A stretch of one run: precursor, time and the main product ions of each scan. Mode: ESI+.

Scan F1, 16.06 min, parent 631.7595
Dominant: 493.3614 | Major: 491.3287 | Minor: 492.3328 | Trace: 303.2132	323.2454	351.2472	384.3050	405.1547	433.2340	461.2752	489.3027	511.1922	516.0533	517.2851	537.3263	586.3335	587.3226	595.4093	597.0614	599.3923	613.4698	615.4824

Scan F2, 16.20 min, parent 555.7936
Dominant: 519.3921 | Major: 520.3806 | Minor: 461.3068 | Trace: 237.1161	257.1545	273.0836	275.1154	327.0348	371.1010	462.3300	463.3801	467.2596	509.3255	511.2235	521.4019	538.4785	539.4120

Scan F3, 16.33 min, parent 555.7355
Dominant: 519.3820 | Major: 520.3842 | Minor: 371.1814	461.3410 | Trace: 237.1493	273.1080	323.2437	327.2001	372.2131	375.0969	415.2389	462.3766	493.1648	511.1595	512.1971	515.3707	521.4346	528.2259	532.6923	533.1942	537.2990	539.2557

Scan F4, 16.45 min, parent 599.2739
Dominant: 313.1875	555.1887 | Major: 309.1678	323.1846	371.2392	415.2551	494.3291	553.3792	579.2616	581.3110	588.9929	597.3005 | Minor: 217.0845	254.8859	259.0218	425.3902	511.2533	532.2438	556.2524	566.3656	582.1946	583.2373

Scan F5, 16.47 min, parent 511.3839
Dominant: 283.2049	327.1172	495.2595 | Major: 256.1903	465.3724	492.3937	493.2808 | Minor: 177.0777	252.8374	311.1156	342.1656	376.0218	378.1781	413.2419	442.7524	443.8087	455.2187	467.1667	467.4368	477.0843	488.9924	493.0624

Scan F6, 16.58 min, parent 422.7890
Dominant: 336.2567 | Major: 134.0907	337.2397 | Minor: 148.1207	296.2255 | Trace: 120.0169	135.1245	149.1025	162.2043	176.1238	195.0385	252.1497	274.1405	297.2027	322.2258	323.2404	338.2982	339.2438	350.2210	351.1993	352.3392	377.2668

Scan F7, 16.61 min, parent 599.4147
Dominant: 543.3531	544.3710 | Major: 527.4470	555.1866 | Minor: 309.3120	362.1785	371.2477	415.2106	429.3018	511.2307	528.3939	537.2759	542.4136	545.3065	550.2426	552.2679	552.9625	556.3068	557.5005	562.1357	583.2640	590.2426

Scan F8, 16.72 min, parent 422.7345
Dominant: 336.2586 | Major: 337.2443 | Minor: 134.1158	350.2672 | Trace: 135.0952	148.0995	162.1264	176.1426	195.1197	296.1870	322.2697	323.2672	338.2763	351.2441	364.2973

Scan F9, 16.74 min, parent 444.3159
Dominant: 261.0507 | Major: 159.0779	191.0864	271.0895	309.2144	385.3681	397.1498	398.3621	414.4180	427.2657 | Minor: 145.0323	161.1135	258.2152	265.1877	284.1156	327.1232	357.1566	397.4317	407.2847	409.3000	412.2556	429.0085

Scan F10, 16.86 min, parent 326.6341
Dominant: 186.2016 | Minor: 187.1991 | Trace: 184.1391	245.0843

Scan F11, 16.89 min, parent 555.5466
Dominant: 371.1786	511.1606 | Major: 233.1468	270.2526	301.3354	311.3303	316.2093	328.2374	333.0531	341.2097	410.4986	431.7418	486.4834	510.4919	512.2366	535.2938	536.1802	537.1802	538.6733	539.0369	539.3577	544.8968

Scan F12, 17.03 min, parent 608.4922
Dominant: 467.3648 | Minor: 355.0182	468.2975	551.2169 | Trace: 269.0125	277.1039	352.0221	403.1221	440.8661	446.3036	463.4701	465.3365	519.3906	520.3654	540.5906	562.6472	569.4844	571.3054	589.4031	591.4281	592.2003	592.5007

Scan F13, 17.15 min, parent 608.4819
Dominant: 355.0225	467.3420 | Major: 268.8863	468.3093	469.5054 | Minor: 351.1573	353.1985	371.1157	436.6783	449.3657	509.2719	518.7716	519.4911	522.3657	537.1472	540.0533	589.3660	590.2987	591.3040 | Trace: 279.1218	564.1794	572.3344

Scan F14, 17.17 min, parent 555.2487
Dominant: 371.1775 | Major: 327.1525	495.1781	526.0028	537.3896 | Minor: 260.9714	298.2865	300.3196	374.0532	387.8659	394.2417	423.3005	457.3268	484.1496	493.2600	510.2781	511.0799	511.3005	535.2604	538.3019	544.7093	555.2423

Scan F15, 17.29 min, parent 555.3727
Dominant: 327.1827	371.1763 | Major: 509.2823	511.1721	521.3935	538.4922	539.0371	539.2722 | Minor: 272.0761	273.2361	311.2568	355.0692	361.1660	395.2272	465.1644	467.1698	493.2531	512.2060	535.6523	536.8303	538.2405	547.2106

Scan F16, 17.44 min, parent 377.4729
Dominant: 293.1553 | Major: 251.1458 | Minor: 253.1571	283.1754	294.1968	297.1931	307.2200 | Trace: 155.0651	183.1480	197.1228	199.0884	211.1456	213.1631	223.1324	225.1365	227.1575	237.1455	252.1640	254.1632	269.2012	279.1656	335.2505

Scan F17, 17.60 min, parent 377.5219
Dominant: 251.1461	293.1548 | Major: 307.2598 | Minor: 157.1204	171.1388	183.0931	185.0437	195.0844	198.1623	199.1232	225.2225	227.0893	252.1412	253.1774	264.1155	283.1672	294.1838	297.1211	308.2065	311.0853	314.1692	362.7321

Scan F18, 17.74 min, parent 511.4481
Dominant: 327.2497	493.2864 | Major: 283.2398	296.1167	367.0945	377.3007	467.1735	473.0145	474.0648	488.3917	492.2692	495.0965	495.3502	500.7645 | Minor: 337.3354	429.9598	435.2963	486.8570	491.5285	502.5338	502.9009	503.2257

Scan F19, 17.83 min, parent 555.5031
Dominant: 536.4486 | Major: 457.1402	509.1673	514.2970	533.9340	537.4044	538.5206 | Minor: 176.9779	302.2723	317.2068	369.3185	372.3084	471.9926	511.1395	512.5154	526.2742	536.9564	537.8020	540.4967	542.2103	544.9714	550.6831

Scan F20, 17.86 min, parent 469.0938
Dominant: 339.1185	467.1891 | Major: 299.1532	337.1011 | Minor: 251.1081	300.2102	317.2587	327.1844	328.2240	328.6624	335.0678	341.1168	386.1640	392.2170	398.2225	406.2328	412.2178	413.2201	413.7386	421.1973	421.7408	434.3160

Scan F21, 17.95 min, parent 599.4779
Dominant: 580.4890 | Major: 581.5452 | Minor: 249.1409	357.3664	405.0843	415.2350	524.3502	543.4235	551.0841	555.2256	561.9216	562.3977	578.0638	578.5758	581.2173	582.2118	583.0654	590.1670 | Trace: 296.2719	549.7720	553.3041	570.5117

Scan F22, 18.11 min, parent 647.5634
Dominant: 441.2411 | Major: 385.1905	591.2911 | Minor: 329.1738	347.1771	442.2627	592.3527 | Trace: 216.9281	273.0114	311.0031	330.0310	403.0721	423.1505	479.2533	516.0220	535.3286	536.2891	603.0889	627.9903	629.5568	630.4722	637.9631

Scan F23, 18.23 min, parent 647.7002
Dominant: 441.2889 | Major: 442.2594	591.2894 | Minor: 235.0824	291.1702	329.0059	335.0706	347.0887	385.1396	423.2052	591.4603	602.2407	607.2675 | Trace: 198.8826	327.1155	386.2867	393.3192	535.2433	581.3982	623.7874	627.2021	628.7258

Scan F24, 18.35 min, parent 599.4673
Dominant: 437.0556	517.0883	551.6486	555.0883	577.4407	580.5529	581.2587 | Major: 404.2101	427.2405	499.0143	499.8017	518.9598	523.5972	525.6634	550.1489	554.2860	557.9395	563.6134	570.0180	579.9442	580.9099	596.5283

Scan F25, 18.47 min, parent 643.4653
Dominant: 597.6932	626.2033 | Major: 361.8088	493.2114	503.9308	535.0530	536.5352	541.7106	544.7095	555.3984	561.0562	565.0063	565.7623	580.2218	595.6440	596.7299	613.8055	614.5256	621.7113	623.8089	625.3106	633.5721

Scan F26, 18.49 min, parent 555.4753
Dominant: 455.2369	495.3542 | Major: 361.8548	456.0435	491.9945	493.2269	533.6547 | Minor: 456.2133	478.5628	490.9706	491.4621	494.0081	497.8370	498.0903	500.2405	511.2623	512.1774	525.8723	526.5325	537.1334	545.1169	547.9280

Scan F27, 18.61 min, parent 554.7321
Dominant: 361.9103 | Major: 362.8033	373.7420	455.1493	491.7755	492.9930	523.0081	524.1116	532.0844	536.1840 | Minor: 335.3030	490.7514	491.4341	493.2020	494.2007	496.1530	497.0472	497.5491	501.0898	509.1289	511.1248	532.9000

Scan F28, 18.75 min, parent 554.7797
Dominant: 361.8607	455.1446	511.2365	532.3152 | Major: 433.0292	455.3905	456.1270	491.2570	495.0343	497.3046	499.4050	509.8981	516.8033	527.9634	530.2512	532.9503	536.4518	543.3667	545.1854	546.7718	552.5188	552.7465

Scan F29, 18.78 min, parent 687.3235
Dominant: 361.8509	595.9196	597.4983	643.2069 | Major: 499.2720	589.4593	592.3035	593.8587	609.0856	619.6467	623.0217	626.3837	642.1410	664.2725	667.5126	668.1880	668.5165	668.7464	670.4231	678.1940 | Minor: 586.6851	611.3007

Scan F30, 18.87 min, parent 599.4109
Dominant: 401.3046	468.2094	526.4055	571.1246	577.2855 | Major: 329.3386	448.1468	481.9592	511.3145	537.2462	552.8970	553.9922	555.1003	556.1467	557.4236	563.9024	573.8655	575.6509	577.4955	580.4595	584.3657	593.8347

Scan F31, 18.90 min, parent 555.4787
Dominant: 455.1715	488.1346	495.7076	529.4741	542.3342 | Major: 354.0218	362.8737	494.9583	498.0305	498.2586	508.7055	512.7163	517.5845	522.1475	524.3043	525.7269	526.0989	526.7354	531.8331	535.2408	536.1484	546.0221

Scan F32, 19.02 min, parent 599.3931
Dominant: 555.3115	556.0352 | Major: 237.1154	261.0530	374.1477	444.0846	467.0912	506.9929	508.8347	519.2294	520.3108	527.6617	538.0420	538.8345	555.0880	555.6354	565.6779	571.9633	581.2734	582.4568	586.7406	589.0912

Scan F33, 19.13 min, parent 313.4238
Dominant: 109.0839	257.1904 | Major: 110.9817	138.9592	253.0218	277.2617 | Minor: 102.9595	121.1465	123.0866	151.0527	161.0839	163.1257	173.0038	187.1154	201.0844	220.9279	229.1781	240.0844	240.9864	267.1804	276.2406	284.3344

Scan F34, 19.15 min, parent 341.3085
Dominant: 123.0874	265.1899	288.1160 | Major: 107.0532	108.9957	163.1467	173.1781	190.9907	195.0942	241.8968	266.1055	279.2409	285.2804	286.3031	323.1136	326.2736 | Minor: 103.9595	105.0043	108.1388	193.0526	326.8308	329.1155

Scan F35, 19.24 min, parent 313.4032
Dominant: 122.9952	201.0531	227.0444 | Major: 130.0506	238.9954	258.1469	267.2720	295.1796	297.8975 | Minor: 103.1105	135.0520	136.8694	165.0214	190.1158	225.1465	227.2899	239.1499	243.1142	247.9886	253.2086	257.1525	294.8357

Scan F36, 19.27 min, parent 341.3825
Dominant: 248.2673	293.0538 | Major: 116.9906	140.9905	229.2010	247.1273	267.1776	285.2380	314.8970 | Minor: 135.0531	149.0841	190.9904	207.1469	208.9902	266.1154	267.9905	283.1156	284.7403	295.8982	322.0532	323.1160 | Trace: 299.1141

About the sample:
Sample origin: Fungi
Instrument: amaZon X
Preparation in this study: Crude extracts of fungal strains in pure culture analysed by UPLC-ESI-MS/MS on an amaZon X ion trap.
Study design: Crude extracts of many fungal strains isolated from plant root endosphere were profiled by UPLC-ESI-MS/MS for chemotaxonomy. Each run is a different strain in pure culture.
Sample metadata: method: UPLC-ESI-MS/MS, amaZon X; setting: root endosphere isolate; material: crude extract of pure fungal culture
Dataset: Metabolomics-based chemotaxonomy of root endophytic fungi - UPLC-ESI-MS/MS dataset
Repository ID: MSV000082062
